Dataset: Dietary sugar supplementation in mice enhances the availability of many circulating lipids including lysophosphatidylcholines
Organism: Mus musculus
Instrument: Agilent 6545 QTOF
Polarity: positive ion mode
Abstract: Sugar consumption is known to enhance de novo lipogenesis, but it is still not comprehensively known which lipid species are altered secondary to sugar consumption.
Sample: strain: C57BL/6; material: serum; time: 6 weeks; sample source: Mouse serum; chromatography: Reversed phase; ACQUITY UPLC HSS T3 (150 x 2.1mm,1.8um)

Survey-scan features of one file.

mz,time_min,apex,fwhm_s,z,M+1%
826.6,19.15,1.9e3,6,1,57
799.7,19.15,3.9e2,6,-,-
891.7,19.15,3.5e2,3,-,-
288.9,19.15,3.1e2,5,-,-
657.5,19.15,1.7e3,6,1,49
936.8,19.15,1.6e3,5,1,63
177.0,19.16,3.9e2,9,-,-
805.6,19.17,1.4e3,3,-,-
652.6,19.17,5.4e2,7,-,-
601.5,19.17,4.7e2,5,-,-
573.4,19.18,6.7e2,6,-,-
766.6,19.18,6.5e2,9,-,-
638.6,19.19,1.2e3,6,1,47
159.0,19.24,3.2e2,9,-,-
793.7,19.25,5.2e2,10,-,-
832.6,19.27,3.6e2,3,-,-
288.9,19.27,3.1e2,10,-,-
782.6,19.28,4.2e2,4,-,-
674.6,19.29,1.1e3,6,1,47
793.8,19.29,7.4e2,3,1,59
796.7,19.29,3.1e2,4,-,-
779.8,19.30,1.3e3,5,-,-
850.7,19.30,7.5e2,6,1,59
564.4,19.30,6.4e2,5,1,52
828.6,19.30,2.0e3,6,1,51
828.7,19.30,4.5e2,5,-,-
818.6,19.31,1.0e3,6,1,60
851.6,19.31,7.0e2,5,-,-
850.6,19.32,1.1e3,6,1,39
792.6,19.32,7.7e2,4,-,-
742.6,19.32,6.3e2,5,-,-
741.6,19.34,9.5e2,6,-,-
824.6,19.34,6.4e2,14,-,-
227.0,19.36,5.2e2,65,-,-
730.6,19.37,3.8e2,10,-,-
893.6,19.38,4.7e2,12,-,-
766.6,19.38,4.6e2,5,-,-
893.7,19.41,8.6e2,3,-,-
840.7,19.41,5.2e2,7,-,-
715.6,19.42,4.4e2,3,-,-
766.6,19.42,4.0e2,3,-,-
892.5,19.43,5.3e2,30,-,-
920.6,19.43,5.0e2,8,1,76
674.6,19.43,4.6e2,5,-,-
892.7,19.44,2.0e3,5,-,-
802.6,19.44,1.0e3,5,1,50
780.6,19.44,1.8e3,5,1,52
971.6,19.44,3.7e2,6,-,-
815.7,19.45,1.7e3,7,1,24
851.6,19.45,3.1e2,3,-,-
903.7,19.46,8.2e2,8,1,60
824.7,19.46,4.6e2,7,-,-
788.6,19.47,7.4e2,2,-,-
809.7,19.47,7.3e2,7,1,42
284.3,19.47,3.3e2,7,-,-
848.7,19.49,6.3e2,7,1,64
818.7,19.49,5.6e2,7,-,-
790.6,19.49,5.6e2,11,-,-
603.5,19.49,4.0e2,6,-,-
787.7,19.50,1.6e3,5,1,50
822.6,19.50,8.6e2,6,1,58
716.4,19.50,3.8e2,44,-,-
732.6,19.51,5.5e2,7,-,-
754.6,19.51,3.5e2,4,-,-
548.5,19.52,4.9e2,4,-,-
668.7,19.52,3.8e2,5,-,-
819.7,19.52,3.4e2,4,-,-
744.6,19.54,3.1e2,4,-,-
787.7,19.55,1.1e3,4,-,-
429.4,19.56,9.5e2,6,-,-
1052.9,19.57,3.4e2,3,-,-
430.4,19.58,6.0e2,6,-,-
445.4,19.59,1.8e3,6,1,38
830.6,19.59,3.7e2,3,-,-
283.3,19.59,7.9e2,76,-,-
808.6,19.60,5.6e2,7,-,-
369.4,19.60,4.7e2,24,-,-
220.9,19.60,3.9e2,15,-,-
804.6,19.61,1.1e3,7,1,55
672.4,19.61,3.1e2,2,-,-
826.6,19.62,6.8e2,6,-,-
577.4,19.67,4.6e2,3,-,-
810.6,19.68,7.9e2,2,-,-
849.7,19.68,8.0e2,2,-,-
748.5,19.69,3.4e2,23,-,-
836.6,19.70,3.1e2,2,-,-
338.3,19.71,5.7e2,71,-,-
470.4,19.71,4.3e2,10,-,-
591.5,19.72,1.1e3,6,1,48
792.7,19.73,9.2e2,2,1,67
664.5,19.73,3.7e2,6,-,-
284.3,19.74,3.7e2,4,-,-
848.6,19.75,1.3e3,6,1,47
759.6,19.75,3.8e2,5,-,-
792.7,19.76,1.1e3,4,1,55
897.8,19.76,9.7e2,5,1,45
900.7,19.76,7.0e2,6,1,48
911.8,19.76,4.3e2,5,-,-
917.6,19.76,3.8e2,5,-,-
890.6,19.76,3.7e2,4,-,-
780.6,19.76,3.7e2,6,-,-
744.5,19.76,3.2e2,10,-,-
484.4,19.77,4.4e2,43,-,-
891.6,19.77,3.8e2,6,-,-
758.6,19.78,7.3e2,4,-,-
288.9,19.78,3.3e2,6,-,-
822.6,19.78,6.2e2,6,1,60
766.6,19.78,6.2e2,4,-,-
716.4,19.78,3.8e2,10,-,-
1008.8,19.79,6.2e2,5,1,67
871.8,19.79,5.2e2,6,-,-
874.6,19.79,4.3e2,5,-,-
838.7,19.79,3.2e2,4,-,-
758.6,19.80,5.4e2,2,-,-
741.5,19.81,6.9e2,7,1,57
429.4,19.82,7.5e2,5,-,-
430.4,19.82,6.1e2,5,-,-
313.3,19.82,3.4e2,5,-,-
744.6,19.82,3.4e2,9,-,-
445.4,19.83,1.7e3,6,1,39
577.5,19.83,4.9e2,5,-,-
612.6,19.83,1.9e3,6,1,45
633.5,19.83,7.8e2,7,1,57
743.6,19.84,6.2e2,44,-,-
440.4,19.84,4.0e2,6,-,-
667.5,19.86,7.5e2,5,1,47
596.5,19.87,4.1e2,3,-,-
529.5,19.88,5.1e2,4,-,-
684.2,19.88,8.3e2,5,1,66
652.7,19.90,3.4e2,6,-,-
659.5,19.91,1.6e3,5,1,50
620.6,19.91,7.8e2,5,1,50
685.4,19.91,3.2e2,6,-,-
339.3,19.92,1.1e3,6,-,-
242.9,19.93,4.0e2,9,-,-
603.5,19.93,7.6e2,5,1,50
833.7,19.95,3.3e2,5,-,-
810.7,19.95,3.2e2,3,-,-
823.7,19.96,3.9e2,6,-,-
599.4,19.97,9.1e2,6,1,54
616.6,19.97,5.0e2,5,-,-
594.6,19.97,4.8e2,5,-,-
664.6,19.97,4.6e2,7,-,-
672.4,19.97,3.2e2,3,-,-
164.1,19.98,1.1e3,5,-,-
801.7,19.98,8.1e2,8,1,67
704.5,19.98,4.0e2,4,-,-
590.5,19.98,3.8e2,3,-,-
369.4,19.98,1.2e3,13,1,32
572.4,19.98,8.8e2,8,-,-
804.7,19.98,8.3e2,5,1,38
576.5,19.98,5.8e2,7,-,-
604.6,19.98,5.0e2,4,-,-
680.5,19.98,3.4e2,3,-,-
766.6,19.98,3.0e2,3,-,-
205.1,19.99,1.8e3,6,-,-
632.6,19.99,3.9e2,3,-,-
589.5,19.99,3.8e2,3,-,-
620.6,19.99,3.3e2,2,-,-
402.4,20.00,5.7e2,6,-,-
742.5,20.00,3.7e2,4,-,-
288.9,20.01,4.4e2,10,-,-
575.5,20.02,1.4e3,7,-,-
765.6,20.02,9.3e2,19,-,-
150.1,20.02,8.8e2,5,-,-
964.8,20.02,7.1e2,5,1,71
484.4,20.02,4.5e2,24,-,-
618.6,20.02,9.1e2,6,1,49
736.6,20.02,8.3e2,5,-,-
892.5,20.05,3.6e2,12,-,-
529.5,20.06,4.3e2,5,-,-
692.6,20.08,3.5e2,4,-,-
563.4,20.09,9.4e2,6,1,44
678.6,20.09,7.4e2,6,-,-
227.0,20.09,6.9e2,123,-,-
159.0,20.10,4.4e2,6,-,-
216.9,20.11,3.8e2,9,-,-
668.6,20.12,1.3e3,5,1,51
613.5,20.12,5.7e2,6,-,-
646.6,20.12,5.0e2,6,-,-
679.6,20.12,4.2e2,7,-,-
264.9,20.12,3.0e2,5,-,-
242.9,20.13,3.0e2,7,-,-
741.5,20.14,5.2e2,7,-,-
892.5,20.17,3.1e2,4,-,-
687.5,20.20,3.9e2,6,-,-
685.4,20.20,3.6e2,9,-,-
780.7,20.24,3.5e2,3,-,-
920.8,20.26,6.1e2,5,1,85
836.6,20.26,4.7e2,4,-,-
765.6,20.31,3.4e2,3,-,-
936.6,20.32,3.4e2,3,-,-
725.5,20.32,3.4e2,8,-,-
804.5,20.33,5.7e2,305,-,-
625.5,20.33,4.9e2,6,-,-
716.4,20.33,4.1e2,26,-,-
484.4,20.34,4.3e2,9,-,-
748.5,20.35,3.1e2,12,-,-
688.6,20.36,8.1e2,5,-,-
666.6,20.36,4.2e2,7,-,-
